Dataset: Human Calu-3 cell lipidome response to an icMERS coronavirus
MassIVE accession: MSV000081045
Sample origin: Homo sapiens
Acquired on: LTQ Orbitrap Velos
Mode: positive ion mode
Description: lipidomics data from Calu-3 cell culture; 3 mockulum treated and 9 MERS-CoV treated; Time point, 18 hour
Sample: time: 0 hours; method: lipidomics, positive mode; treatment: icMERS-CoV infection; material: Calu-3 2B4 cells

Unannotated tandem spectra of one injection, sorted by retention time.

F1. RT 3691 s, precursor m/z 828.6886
  Peak m/z          I
---------------------
  184.0217         10
  442.4019          7
  629.7324          6
  666.7626         17
  687.6924         15
  705.6877          8
  785.6287        100

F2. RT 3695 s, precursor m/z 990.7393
  Peak m/z          I
---------------------
  629.5067          7
  630.7328          5
  648.6946         36
  666.8488          5
  680.4549          8
  713.4603          5
  725.6027          5
  744.9341          6
  796.8456          6
  808.7748         14
  810.8672         12
  828.7346          9
  836.7388          8
  848.7119          9
  850.7839          5
  902.0408          5
  906.5186          5
  908.6476          9
  914.9880          6
  926.9005          4
  930.5135          8
  931.8149         10
  932.8410         16
  945.2371          6
  946.9612          7
  955.6030          7
  972.8807        100
  973.8366          5

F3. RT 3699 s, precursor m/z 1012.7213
  Peak m/z          I
---------------------
  850.6722         15
  851.6765          7
 1012.7247        100

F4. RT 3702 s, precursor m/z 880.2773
  Peak m/z          I
---------------------
  163.0602          4
  184.0729          6
  237.0789        100
  238.0794         24
  239.0754         23
  311.0972          5

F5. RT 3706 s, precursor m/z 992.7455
  Peak m/z          I
---------------------
  549.4716         12
  591.5765         11
  627.6922         19
  637.4357         12
  650.1208         18
  650.9115         15
  760.7585         16
  774.6847         12
  782.5685         18
  796.8461         17
  798.6401         19
  810.6738         60
  812.7003         13
  822.9753         19
  826.7339         11
  838.7881         40
  843.5391         11
  862.7059         18
  907.6797         30
  916.8162         13
  919.0065         17
  931.9526         16
  932.6513         47
  933.6329         41
  934.9238         40
  957.8625         13
  974.6971         88
  975.8085        100

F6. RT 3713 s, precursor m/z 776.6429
  Peak m/z          I
---------------------
  184.0113        100
  185.0005         22
  186.0064          6
  652.6903         44
  733.6949          5

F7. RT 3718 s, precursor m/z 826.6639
  Peak m/z          I
---------------------
  183.9669         67
  184.9225          5
  221.9959          4
  627.6196         15
  684.9281          5
  685.7132        100
  725.6398          7
  767.6927          5

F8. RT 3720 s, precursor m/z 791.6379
  Peak m/z          I
---------------------
  183.9887        100
  185.0026         17
  185.9984          4
  606.6383         25
  773.7907          4

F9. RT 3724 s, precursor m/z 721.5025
  Peak m/z          I
---------------------
  183.9630        100
  185.0047          8
  579.7592          6
  580.5984         47
  597.5714          6
  661.5610          6
  663.7254          6
  702.7438          7
  703.6241         17
  704.5126          6

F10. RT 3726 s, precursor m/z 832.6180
  Peak m/z          I
---------------------
  359.2206         14
  387.2831          9
  420.3474          5
  446.3611         37
  472.3781          8
  474.4011        100
  691.6000          5
  814.6652         18

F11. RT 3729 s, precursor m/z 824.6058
  Peak m/z          I
---------------------
  184.0729        100
  397.3667         13
  683.5956         14

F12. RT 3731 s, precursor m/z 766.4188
  Peak m/z          I
---------------------
   95.0852          5
  120.9658         24
  121.1008          5
  145.9975          4
  146.9815         22
  164.0080         32
  184.0729        100
  185.0768          5
  186.0776          4
  279.2679          8
  294.3146         12
  295.3182         11
  321.3152          5
  322.3463          9
  323.3500          7
  603.5782          8
  625.5635          7
  668.4728         25
  707.4976         15
  723.5281         27

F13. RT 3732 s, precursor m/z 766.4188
  Peak m/z          I
---------------------
  184.0476         12
  406.4846          4
  625.6354         30
  641.8323          8
  643.6599          4
  668.5996         24
  707.5826         60
  723.6328        100
  748.8438          7

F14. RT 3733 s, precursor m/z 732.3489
  Peak m/z          I
---------------------
  184.0282        100
  392.3636          9
  393.3442          8
  394.4357          6
  591.6729         19
  713.7952          6
  714.7599          7

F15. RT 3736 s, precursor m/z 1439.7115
  Peak m/z          I
---------------------
  325.3152         19
  747.8412         20
  770.5580         17
  796.5549         19
  805.6862         15
  816.8468        100
  838.7289         16
  840.7396         18
  851.4449         19
  853.6003         13
  903.5946         13
 1022.7664         33
 1026.1027         28
 1095.6417         17
 1117.5183         23
 1148.2084         14
 1154.1904         13
 1210.9558         23
 1252.2328         24
 1259.9554         16
 1298.9485         21
 1340.5680         23
 1377.2384         24
 1379.7676         23
 1384.4541         18
 1407.4644         12
 1421.2512         51
 1431.9694         21

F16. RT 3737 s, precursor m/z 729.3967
  Peak m/z          I
---------------------
  334.3670          8
  340.1260         18
  341.0289          8
  342.0031         35
  344.0992         14
  351.4304         19
  352.4047         41
  354.4013         20
  355.2904         18
  365.3861          6
  390.3836         28
  391.3286         35
  392.3117         16
  428.3437          6
  545.5792          6
  581.5864          7
  584.4277          8
  588.4354          8
  617.4484          6
  668.6771          6
  669.5650         18
  670.5466         42
  671.6489         18
  686.6234         10
  694.8066         11
  710.5936         27
  711.7896        100
  712.5271         64

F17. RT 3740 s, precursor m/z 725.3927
  Peak m/z          I
---------------------
  333.3320         26
  339.9908         26
  351.3363        100
  707.2307          4
  708.3439         40

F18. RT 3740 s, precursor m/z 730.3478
  Peak m/z          I
---------------------
   96.9473         26
  188.2394         24
  191.8102         29
  203.9287         25
  215.0835         31
  250.7210         25
  359.0163         27
  413.7793         24
  461.3170         25
  487.9008         26
  618.1544         28
  730.3497        100

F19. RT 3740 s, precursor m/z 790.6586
  Peak m/z          I
---------------------
  184.0357         97
  184.9884         12
  605.6523        100
  666.7205          9

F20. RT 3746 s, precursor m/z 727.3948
  Peak m/z          I
---------------------
  221.1829          6
  333.3918         30
  334.3961          9
  340.0518         21
  341.0306          7
  342.0304         30
  351.3340        100
  352.3322         56
  353.3335         72
  364.3094         10
  365.2134          7
  667.6221         11
  668.5497         10
  708.6609          7
  709.7344         31
  710.4577         69

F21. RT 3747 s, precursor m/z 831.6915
  Peak m/z          I
---------------------
  183.9565        100
  669.7127         14
  690.6570          6
  787.6354          5
  788.6101         38
  813.7040         39

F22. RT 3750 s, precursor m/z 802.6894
  Peak m/z          I
---------------------
  183.9900        100
  184.9621         12
  661.6757         12
  759.5626         12
  783.7292          4
  784.7761         13

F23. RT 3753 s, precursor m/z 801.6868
  Peak m/z          I
---------------------
  183.9910        100
  660.6767         27
  783.7917         11

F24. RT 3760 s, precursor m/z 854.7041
  Peak m/z          I
---------------------
  184.0729         49
  185.0766          5
  670.6086         14
  671.6127        100
  794.6035          6
  795.6044         68

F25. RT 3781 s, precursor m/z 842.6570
  Peak m/z          I
---------------------
  183.9551        100
  657.6163         10
  680.7917          5
  782.7148          5
  783.6432         10
  784.6591          5
  824.7723          8

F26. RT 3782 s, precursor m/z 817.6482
  Peak m/z          I
---------------------
  184.0029        100
  185.0016         15
  632.6871          9
  758.6820          7
  759.7184         10
  799.6940          7

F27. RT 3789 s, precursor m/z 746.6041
  Peak m/z          I
---------------------
  183.9905        100
  605.6125         80
  703.5171          8
  728.7460          6

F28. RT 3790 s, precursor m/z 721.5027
  Peak m/z          I
---------------------
  184.0729        100
  185.0767         12

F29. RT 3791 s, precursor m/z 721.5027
  Peak m/z          I
---------------------
  184.0020        100
  185.0598         13
  580.6925          5
  660.6432          4
  661.5668         12
  663.6402          6
  686.7510          5
  702.7646         11
  703.7748         23
  704.7443          7

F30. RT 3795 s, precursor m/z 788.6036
  Peak m/z          I
---------------------
  184.0036        100
  603.6062         12
  646.7905          5
  647.6931         31

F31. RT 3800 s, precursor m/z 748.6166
  Peak m/z          I
---------------------
  183.9904        100
  185.0632          4
  364.2581         17
  385.2672          7
  607.6210         11
  730.7216          7

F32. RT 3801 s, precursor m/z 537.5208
  Peak m/z          I
---------------------
   99.0500         15
  113.0142         11
  123.0617          8
  127.0635         16
  137.0332          6
  141.0392         23
  151.1091          5
  155.0982         25
  165.1745          4
  169.0971         23
  183.2080          9
  225.1944         44
  239.2068         22
  257.2167          8
  263.2674         36
  281.2275        100
  297.2875         44
  519.5693         11
  520.3713          6

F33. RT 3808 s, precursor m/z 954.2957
  Peak m/z          I
---------------------
  237.0789        100
  238.0791         24
  239.0753         19
  311.0975          5

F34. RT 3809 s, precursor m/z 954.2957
  Peak m/z          I
---------------------
  237.0060         13
  683.2000          4
  894.7424          5
  904.5620         14
  905.2710        100

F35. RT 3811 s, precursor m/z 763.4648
  Peak m/z          I
---------------------
  184.0190         34
  185.0078          5
  281.0607          9
  282.0399         10
  283.0327         15
  284.0502         11
  285.0741          6
  322.0337         23
  389.4399         42
  407.4191        100
  431.1343          8
  432.2067         10
  433.1442          6
  434.2588          4
  505.2463          8
  506.2238         18
  507.1953         13
  508.1624         12
  578.7068          5
  620.7379          5
  621.7110         18
  622.7130         12
  639.6195          7
  643.6490          5
  665.6672          9
  746.2690         27

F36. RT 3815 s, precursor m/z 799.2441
  Peak m/z          I
---------------------
  183.9888         35
  615.6760          5
  657.6241         10
  658.6682          8
  739.0066         15
  739.6224        100
  740.6088         32
  755.5121         10
  780.8535          7
  781.8160         11

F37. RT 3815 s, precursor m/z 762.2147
  Peak m/z          I
---------------------
  147.0654          5
  149.0447          9
  184.0730        100
  185.0768         12
  221.0841          6
  223.0804          5
  281.0509         10
  282.0511          7
  283.0480         11
  299.0610          4
  301.0586          5
  341.0179          5
  343.0151          8
  357.0671          4
  361.0253          4
  417.0330          6

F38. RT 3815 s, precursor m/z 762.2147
  Peak m/z          I
---------------------
  184.0089         99
  184.9583         18
  281.0175         59
  282.0312         43
  283.0132         86
  283.9919         26
  285.0018         24
  298.9208          9
  299.9968          8
  301.0222         14
  342.9788         19
  344.0160         10
  357.0544         18
  417.0555          9
  429.0538         14
  430.1185         18
  431.0959         53
  432.1345         30
  433.1075         29
  503.1138          9
  504.1771         22
  505.1501         79
  506.1342         62
  507.1338         80
  619.8364         13
  620.6744        100
  621.6785         29
  745.0199         11

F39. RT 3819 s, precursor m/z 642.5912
  Peak m/z          I
---------------------
  147.9753          6
  264.2683         26
  277.2875          6
  278.2832         27
  285.2972         11
  292.2975         16
  369.2972         10
  383.3194         10
  395.1407          6
  399.4081          8
  418.4490          7
  546.7209          7
  559.7474          6
  606.6063         11
  624.6172        100
  635.8622          7

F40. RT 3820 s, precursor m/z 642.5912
  Peak m/z          I
---------------------
  339.3443         13
  340.3089         32
  341.3443         37
  342.3481         41
  343.3992         26
  369.3298          6
  383.3608          7
  537.6992          6
  582.5647          4
  584.4404          5
  607.0078         10
  607.6947        100
  624.7745         70
  625.6810         79

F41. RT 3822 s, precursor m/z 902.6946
  Peak m/z          I
---------------------
  183.9642        100
  592.5378          5
  709.0151          6
  717.7894          4
  719.7194          4
  761.7475         52
  842.6460         31
  843.7040         25
  883.7222          7
  884.7821         13
  885.7769          5

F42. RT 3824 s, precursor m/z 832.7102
  Peak m/z          I
---------------------
  183.9824         14
  385.2676          6
  448.3735         16
  496.4883          6
  633.7410          7
  647.7816          6
  669.6801          8
  670.7297         21
  691.6840         19
  709.6750         10
  773.6455          7
  789.6404        100
  790.6561          4
  814.7156         13
  832.7194         18

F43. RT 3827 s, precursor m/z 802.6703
  Peak m/z          I
---------------------
  184.0061        100
  184.9570          8
  661.7271          5
  662.7072         49

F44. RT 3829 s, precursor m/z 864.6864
  Peak m/z          I
---------------------
  124.9996          1
  146.9816          5
  184.0730         12
  484.3233          2
  498.3369          1
  641.6407          1
  680.6300          2
  681.6345         10
  684.6255          1
  702.6356          2
  864.6875        100

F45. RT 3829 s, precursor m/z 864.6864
  Peak m/z          I
---------------------
  681.7213          6
  804.7831         39
  805.7185        100

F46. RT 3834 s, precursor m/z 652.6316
  Peak m/z          I
---------------------
  133.0857         13
  155.0075          5
  266.2844          9
  268.7201          5
  284.2939         22
  294.3159          6
  296.9071          4
  312.3268         18
  340.3547          6
  368.3876          8
  428.0786          5
  543.0875          4
  600.5468          4
  610.6581          5
  634.6487        100

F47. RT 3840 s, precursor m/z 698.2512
  Peak m/z          I
---------------------
  147.0654         17
  149.0446         35
  207.0320         26
  221.0841        100
  225.0425         48
  239.0948         23
  281.0507         41
  295.1028         31
  299.0610         21
  311.2944          6
  312.2974          5
  355.0690          9
  369.1212         14

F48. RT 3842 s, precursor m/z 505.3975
  Peak m/z          I
---------------------
  123.0149          5
  151.1467          5
  235.1390          5
  281.1894          8
  283.1945          6
  295.3486          7
  379.4029          6
  417.3759          6
  423.1260          4
  431.4750          5
  440.1859          4
  444.7325          4
  445.4737         13
  447.5395         15
  449.4975          4
  455.5246          9
  460.8424          4
  461.4598          7
  487.4873        100
  488.4428         22
  496.7472         16

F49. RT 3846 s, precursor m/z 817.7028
  Peak m/z          I
---------------------
  183.9917        100
  184.9902         19
  185.9710          6
  799.7486         24
  817.7148         14

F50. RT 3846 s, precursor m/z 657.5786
  Peak m/z          I
---------------------
   95.0852          5
  109.1009          5
  121.1010          5
  131.0854          6
  133.1011          5
  135.1167          6
  145.1011          7
  147.1168          4
  159.1167          9
  161.1324          6
  173.1323          8
  175.1479          5
  187.1481          9
  189.1637          4
  199.1479          4
  201.1635         21
  203.1791          5
  213.1638          6
  215.1792         19
  229.1948          5
  285.2574          5
  295.2417         19
  313.2523        100
  331.2628         11
  387.2890         26
  389.3044          7
  405.2994          4
  657.5757         50

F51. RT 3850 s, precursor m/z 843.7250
  Peak m/z          I
---------------------
  183.9964        100
  825.8295         13
